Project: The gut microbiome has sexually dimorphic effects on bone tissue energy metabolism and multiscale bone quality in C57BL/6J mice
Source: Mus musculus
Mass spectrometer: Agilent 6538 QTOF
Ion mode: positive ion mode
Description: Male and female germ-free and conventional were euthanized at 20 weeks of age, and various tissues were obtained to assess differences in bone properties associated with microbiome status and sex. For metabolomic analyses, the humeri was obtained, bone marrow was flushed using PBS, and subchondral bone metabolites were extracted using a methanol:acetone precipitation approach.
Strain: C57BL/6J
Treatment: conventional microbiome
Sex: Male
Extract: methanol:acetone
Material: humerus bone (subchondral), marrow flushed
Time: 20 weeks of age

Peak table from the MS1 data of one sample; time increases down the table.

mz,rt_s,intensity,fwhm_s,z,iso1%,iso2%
285.271,1281,2.5e3,31,-,-,-
193.991,1281,2.0e3,154,-,-,-
258.247,1281,1.8e3,19,-,-,-
381.291,1281,1.6e3,52,-,-,-
126.997,1281,1.3e3,11,-,-,-
126.957,1281,1.1e3,7,-,-,-
285.276,1282,3.4e3,14,-,-,-
100.074,1282,1.7e3,79,-,-,-
120.078,1282,1.2e3,8,-,-,-
137.962,1283,1.8e3,31,-,-,-
125.984,1283,9.8e2,16,-,-,-
297.164,1285,1.3e3,29,-,-,-
305.154,1286,1.6e3,11,-,-,-
102.127,1286,1.0e3,15,-,-,-
323.221,1286,8.8e2,10,-,-,-
164.916,1287,2.4e3,14,-,-,-
114.951,1287,1.9e3,20,-,-,-
215.119,1287,1.3e3,8,-,-,-
231.905,1287,1.1e3,15,-,-,-
176.986,1287,9.0e2,8,-,-,-
126.997,1289,1.1e3,10,-,-,-
130.084,1289,1.0e3,7,-,-,-
172.089,1290,1.2e3,12,-,-,-
293.202,1291,1.0e3,16,-,-,-
146.077,1291,9.8e2,15,-,-,-
1559.904,1291,9.5e2,22,-,-,-
193.159,1291,9.1e2,15,-,-,-
173.076,1294,1.4e3,22,-,-,-
248.893,1294,1.2e3,25,-,-,-
354.263,1296,1.1e3,15,-,-,-
288.918,1296,9.1e2,12,-,-,-
295.188,1297,1.0e3,15,-,-,-
105.068,1297,8.2e2,15,-,-,-
128.960,1298,8.8e2,10,-,-,-
262.918,1300,1.1e3,15,-,-,-
158.066,1300,1.0e3,8,-,-,-
132.063,1301,1.2e3,20,-,-,-
414.832,1301,7.8e2,16,-,-,-
110.056,1302,1.2e3,23,-,-,-
116.106,1302,9.2e2,14,-,-,-
114.955,1305,1.7e3,22,-,-,-
115.960,1305,1.5e3,20,-,-,-
139.104,1305,1.4e3,11,-,-,-
369.345,1305,8.3e2,23,-,-,-
441.849,1305,7.4e2,8,-,-,-
132.099,1306,1.2e3,11,-,-,-
124.963,1308,4.9e3,37,-,-,-
111.940,1309,2.3e3,23,-,-,-
126.961,1309,2.1e3,15,-,-,-
120.078,1309,1.1e3,15,-,-,-
319.219,1309,1.0e3,20,-,-,-
305.148,1311,2.2e3,26,-,-,-
133.928,1311,1.0e3,11,-,-,-
114.088,1313,1.2e3,19,-,-,-
331.204,1313,7.4e2,8,-,-,-
285.276,1315,1.3e3,12,-,-,-
245.127,1315,1.0e3,14,-,-,-
249.904,1316,1.6e3,23,-,-,-
252.893,1317,1.6e3,25,-,-,-
164.925,1319,6.0e3,34,-,-,-
297.164,1319,1.6e3,30,-,-,-
419.855,1319,1.4e3,10,-,-,-
318.884,1319,8.7e2,8,-,-,-
148.110,1320,2.4e3,25,-,-,-
675.778,1321,2.0e3,12,-,-,-
617.824,1321,1.6e3,16,-,-,-
903.692,1321,1.2e3,8,-,-,-
277.917,1323,6.5e3,19,-,-,-
335.872,1323,6.3e3,20,-,-,-
437.183,1323,5.2e3,10,-,-,-
505.829,1323,4.0e3,15,-,-,-
252.898,1323,2.4e3,16,-,-,-
393.833,1323,2.3e3,19,-,-,-
648.769,1323,2.2e3,10,-,-,-
760.755,1323,2.1e3,10,-,-,-
310.855,1323,1.9e3,22,-,-,-
677.778,1323,1.3e3,11,-,-,-
308.853,1324,3.8e3,19,-,-,-
590.809,1324,3.0e3,11,-,-,-
337.870,1324,2.6e3,15,-,-,-
158.066,1324,2.6e3,25,-,-,-
478.807,1324,2.5e3,15,-,-,-
563.787,1324,2.1e3,16,-,-,-
422.846,1324,1.8e3,11,-,-,-
395.830,1324,1.5e3,19,-,-,-
735.736,1324,1.5e3,11,-,-,-
420.853,1325,4.3e3,15,-,-,-
250.900,1325,3.8e3,25,-,-,-
447.872,1325,3.0e3,14,-,-,-
338.337,1325,1.8e3,22,-,-,-
413.891,1325,1.6e3,11,-,-,-
623.742,1325,1.4e3,15,-,-,-
621.746,1325,1.4e3,10,-,-,-
845.735,1325,1.2e3,7,-,-,-
172.089,1327,2.0e3,29,-,-,-
345.902,1327,1.4e3,12,-,-,-
592.806,1327,1.3e3,10,-,-,-
223.878,1327,1.3e3,14,-,-,-
192.941,1328,5.9e3,26,-,-,-
269.860,1328,1.8e3,11,-,-,-
174.143,1330,5.5e3,37,-,-,-
124.505,1330,2.9e3,23,-,-,-
146.077,1330,1.4e3,8,-,-,-
124.380,1331,4.5e3,25,-,-,-
124.435,1331,3.7e3,29,-,-,-
124.466,1331,3.5e3,14,-,-,-
148.089,1331,3.3e3,19,-,-,-
175.118,1331,2.8e3,34,-,-,-
124.726,1331,1.7e3,12,-,-,-
124.361,1332,4.4e3,12,-,-,-
165.922,1332,3.3e3,29,-,-,-
124.773,1332,1.4e3,10,-,-,-
153.116,1335,2.7e3,18,-,-,-
133.072,1335,2.1e3,22,-,-,-
213.139,1335,2.0e3,16,-,-,-
161.101,1336,2.8e3,25,-,-,-
453.157,1336,1.9e3,12,-,-,-
319.145,1336,1.8e3,14,-,-,-
438.187,1338,3.2e3,19,-,-,-
233.906,1338,2.9e3,26,-,-,-
180.147,1338,2.1e3,11,-,-,-
245.095,1339,3.3e3,72,-,-,-
289.155,1340,2.6e3,16,-,-,-
215.119,1340,2.1e3,35,-,-,-
215.083,1340,2.0e3,20,-,-,-
104.958,1342,3.8e3,18,-,-,-
289.119,1342,3.6e3,59,-,-,-
175.952,1342,2.8e3,19,-,-,-
331.204,1342,1.6e3,15,-,-,-
447.894,1343,2.9e3,14,-,-,-
259.108,1343,2.4e3,33,-,-,-
273.160,1343,1.7e3,14,-,-,-
522.594,1345,2.5e3,10,-,-,-
389.243,1345,1.8e3,27,-,-,-
184.883,1346,8.4e3,46,-,-,-
305.154,1346,5.6e3,12,-,-,-
198.121,1346,4.9e3,16,-,-,-
404.912,1346,3.7e3,16,-,-,-
262.129,1346,1.8e3,34,-,-,-
709.819,1347,2.1e3,15,-,-,-
252.871,1347,2.0e3,14,-,-,-
410.847,1347,1.9e3,16,-,-,-
522.586,1349,3.1e3,34,-,-,-
206.890,1349,2.3e3,20,-,-,-
505.852,1349,2.1e3,22,-,-,-
349.176,1349,1.9e3,30,-,-,-
336.925,1350,4.9e3,10,-,-,-
311.923,1350,2.7e3,40,-,-,-
124.303,1350,2.4e3,14,-,-,-
296.289,1350,2.3e3,15,-,-,-
551.624,1350,2.3e3,27,-,-,-
379.913,1351,3.2e3,34,-,-,-
213.139,1351,2.9e3,22,-,-,-
104.012,1351,1.4e3,10,-,-,-
437.867,1353,3.2e3,52,-,-,-
139.117,1354,4.7e3,64,-,-,-
198.125,1354,4.6e3,110,-,-,-
133.956,1354,3.0e3,29,-,-,-
368.417,1354,2.4e3,53,-,-,-
227.158,1355,3.6e3,33,-,-,-
295.147,1355,2.6e3,119,-,-,-
124.276,1355,2.2e3,15,-,-,-
289.155,1355,1.7e3,8,-,-,-
305.148,1357,5.5e3,27,-,-,-
447.894,1357,4.6e3,22,-,-,-
573.840,1357,2.6e3,33,-,-,-
550.620,1358,5.0e3,53,-,-,-
124.249,1358,2.4e3,14,-,-,-
354.886,1358,2.2e3,16,-,-,-
462.862,1358,2.1e3,10,-,-,-
625.854,1360,3.0e3,41,-,-,-
217.077,1360,2.4e3,34,-,-,-
437.183,1361,5.4e3,35,-,-,-
693.843,1361,2.9e3,45,-,-,-
489.882,1361,2.4e3,33,-,-,-
106.955,1361,2.1e3,11,-,-,-
215.119,1361,1.7e3,12,-,-,-
162.992,1362,3.7e3,31,-,-,-
923.803,1362,2.2e3,97,-,-,-
268.257,1362,2.0e3,30,-,-,-
598.842,1364,3.8e3,80,-,-,-
777.799,1364,2.8e3,30,-,-,-
845.788,1364,2.7e3,61,-,-,-
641.825,1364,2.3e3,27,-,-,-
104.104,1365,8.3e3,25,-,-,-
530.847,1365,2.6e3,23,-,-,-
218.915,1366,8.4e3,102,-,-,-
404.905,1366,6.4e3,52,-,-,-
198.121,1366,4.3e3,10,-,-,-
719.843,1366,4.1e3,98,-,-,-
557.866,1366,2.5e3,16,-,-,-
336.918,1368,7.3e3,27,-,-,-
583.873,1368,3.2e3,59,-,-,-
682.794,1368,2.3e3,16,-,-,-
162.996,1369,4.4e3,7,-,-,-
787.831,1369,2.8e3,119,-,-,-
349.176,1369,2.2e3,8,-,-,-
124.256,1369,2.1e3,16,-,-,-
762.809,1370,2.9e3,18,-,-,-
530.855,1370,2.3e3,12,-,-,-
124.280,1370,1.5e3,11,-,-,-
761.829,1372,1.8e3,10,-,-,-
352.890,1373,7.7e3,94,-,-,-
394.876,1373,2.0e3,25,-,-,-
124.191,1373,1.9e3,14,-,-,-
284.907,1375,2.7e3,63,-,-,-
818.770,1376,2.5e3,23,-,-,-
336.925,1377,6.7e3,10,-,-,-
490.861,1377,2.4e3,46,-,-,-
124.183,1379,1.8e3,8,-,-,-
556.856,1381,5.0e3,14,-,-,-
259.108,1381,2.8e3,16,-,-,-
556.848,1383,6.0e3,97,-,-,-
422.875,1383,3.6e3,93,-,-,-
447.894,1384,3.1e3,56,-,-,-
213.139,1384,2.9e3,19,-,-,-
530.847,1384,2.3e3,22,-,-,-
886.757,1384,1.8e3,20,-,-,-
161.013,1385,2.6e3,23,-,-,-
227.158,1385,2.2e3,11,-,-,-
1006.753,1385,1.5e3,14,-,-,-
305.154,1387,5.4e3,44,-,-,-
870.784,1387,2.4e3,54,-,-,-
786.826,1387,2.2e3,27,-,-,-
666.822,1388,2.8e3,63,-,-,-
762.809,1388,2.6e3,45,-,-,-
922.795,1388,2.0e3,27,-,-,-
828.802,1390,4.7e3,42,-,-,-
870.771,1390,2.6e3,16,-,-,-
709.810,1390,2.5e3,8,-,-,-
938.769,1390,2.4e3,71,-,-,-
336.918,1391,8.1e3,65,-,-,-
420.875,1391,7.9e3,49,-,-,-
146.978,1391,3.2e3,117,-,-,-
651.855,1391,2.9e3,89,-,-,-
128.140,1391,1.9e3,7,-,-,-
812.830,1392,2.6e3,75,-,-,-
558.852,1392,2.2e3,11,-,-,-
818.770,1392,2.1e3,12,-,-,-
540.878,1394,7.7e3,91,-,-,-
760.812,1394,6.7e3,89,-,-,-
744.839,1394,4.8e3,74,-,-,-
854.813,1394,2.4e3,56,-,-,-
379.913,1394,2.2e3,8,-,-,-
855.817,1395,2.6e3,109,-,-,-
830.796,1395,2.2e3,27,-,-,-
1168.737,1395,2.0e3,12,-,-,-
420.882,1396,8.0e3,16,-,-,-
472.898,1396,7.0e3,72,-,-,-
624.837,1396,6.1e3,109,-,-,-
626.838,1396,2.7e3,37,-,-,-
1016.791,1396,2.1e3,25,-,-,-
676.854,1398,6.6e3,89,-,-,-
828.792,1398,5.0e3,29,-,-,-
305.148,1398,4.4e3,12,-,-,-
1042.786,1398,4.1e3,68,-,-,-
694.824,1398,2.6e3,98,-,-,-
625.854,1398,2.1e3,14,-,-,-
116.102,1399,3.0e3,10,-,-,-
1032.759,1399,2.6e3,79,-,-,-
886.755,1399,1.7e3,14,-,-,-
692.827,1400,7.5e3,82,-,-,-
1100.748,1400,2.9e3,41,-,-,-
1246.746,1400,2.1e3,40,-,-,-
839.832,1400,2.0e3,5,-,-,-
1006.756,1402,2.0e3,40,-,-,-
474.934,1404,2.1e3,8,-,-,-
556.856,1406,5.6e3,10,-,-,-
896.785,1406,4.5e3,83,-,-,-
289.119,1406,2.8e3,37,-,-,-
948.802,1406,2.6e3,74,-,-,-
431.913,1406,2.1e3,18,-,-,-
1168.730,1406,1.9e3,22,-,-,-
270.975,1407,6.8e3,102,-,-,-
974.801,1407,5.1e3,83,-,-,-
991.793,1407,2.0e3,15,-,-,-
906.814,1409,7.5e3,69,-,-,-
488.867,1409,6.1e3,95,-,-,-
298.022,1409,2.9e3,15,-,-,-
567.882,1409,2.0e3,18,-,-,-
880.817,1410,2.9e3,69,-,-,-
242.922,1410,2.6e3,14,-,-,-
734.802,1410,1.9e3,8,-,-,-
139.100,1411,5.0e3,20,-,-,-
1110.773,1411,3.3e3,59,-,-,-
828.802,1413,5.2e3,41,-,-,-
964.773,1413,3.5e3,93,-,-,-
598.833,1413,2.5e3,11,-,-,-
161.013,1413,2.1e3,11,-,-,-
1178.759,1414,2.7e3,60,-,-,-
583.864,1415,2.2e3,16,-,-,-
420.875,1418,6.9e3,18,-,-,-
231.053,1418,2.3e3,8,-,-,-
175.118,1418,2.0e3,12,-,-,-
213.144,1419,2.5e3,12,-,-,-
217.077,1419,2.4e3,11,-,-,-
368.417,1419,2.3e3,20,-,-,-
404.905,1421,5.2e3,23,-,-,-
160.031,1421,2.2e3,16,-,-,-
431.905,1421,1.8e3,11,-,-,-
133.956,1422,2.9e3,30,-,-,-
141.134,1422,2.2e3,5,-,-,-
854.813,1422,2.0e3,12,-,-,-
472.890,1424,5.1e3,8,-,-,-
259.108,1425,2.0e3,10,-,-,-
369.252,1425,1.8e3,19,-,-,-
126.969,1428,3.9e3,33,-,-,-
139.100,1428,3.7e3,10,-,-,-
284.907,1429,2.0e3,22,-,-,-
311.002,1430,2.1e3,10,-,-,-
472.898,1432,4.4e3,31,-,-,-
106.952,1432,2.4e3,8,-,-,-
666.813,1432,1.8e3,10,-,-,-
762.809,1432,1.6e3,15,-,-,-
269.991,1433,2.7e3,18,-,-,-
291.110,1433,1.9e3,16,-,-,-
349.176,1436,2.5e3,53,-,-,-
139.100,1437,4.5e3,7,-,-,-
305.154,1439,5.0e3,40,-,-,-
812.830,1439,1.6e3,10,-,-,-
200.950,1441,6.9e3,37,-,-,-
162.012,1441,2.1e3,11,-,-,-
116.106,1443,2.4e3,11,-,-,-
744.839,1444,2.4e3,8,-,-,-
254.244,1444,2.0e3,15,-,-,-
169.168,1445,1.9e3,27,-,-,-
404.912,1447,3.2e3,20,-,-,-
174.143,1448,1.7e3,14,-,-,-
474.934,1448,1.5e3,15,-,-,-
102.281,1448,1.2e3,10,-,-,-
556.856,1449,4.2e3,19,-,-,-
289.119,1449,2.6e3,26,-,-,-
106.955,1451,2.3e3,23,-,-,-
231.058,1452,2.7e3,22,-,-,-
1032.759,1452,1.4e3,14,-,-,-
702.859,1454,8.1e3,14,-,-,-
226.210,1454,1.9e3,15,-,-,-
126.969,1455,3.0e3,14,-,-,-
389.243,1455,2.0e3,25,-,-,-
104.133,1456,1.6e3,18,-,-,-
744.839,1459,2.4e3,31,-,-,-
349.176,1462,2.2e3,23,-,-,-
289.155,1462,2.0e3,18,-,-,-
269.985,1463,2.6e3,20,-,-,-
139.100,1464,2.8e3,44,-,-,-
828.792,1464,1.9e3,8,-,-,-
540.887,1466,3.2e3,15,-,-,-
404.905,1467,3.1e3,26,-,-,-
231.053,1467,3.0e3,20,-,-,-
102.324,1469,1.3e3,14,-,-,-
289.119,1470,2.5e3,10,-,-,-
284.326,1470,1.7e3,10,-,-,-
102.299,1470,1.3e3,12,-,-,-
651.855,1471,1.9e3,46,-,-,-
1178.764,1473,1.3e3,12,-,-,-
284.907,1474,1.6e3,18,-,-,-
556.848,1475,2.9e3,26,-,-,-
291.110,1475,2.2e3,25,-,-,-
120.078,1475,1.9e3,19,-,-,-
102.257,1475,1.5e3,29,-,-,-
828.792,1477,2.3e3,10,-,-,-
102.278,1477,1.2e3,22,-,-,-
556.856,1478,2.2e3,10,-,-,-
215.139,1478,1.4e3,11,-,-,-
368.417,1478,1.4e3,23,-,-,-
540.878,1484,3.0e3,22,-,-,-
104.012,1484,1.2e3,11,-,-,-
744.848,1485,1.6e3,10,-,-,-
828.802,1486,1.8e3,14,-,-,-
542.919,1486,1.4e3,10,-,-,-
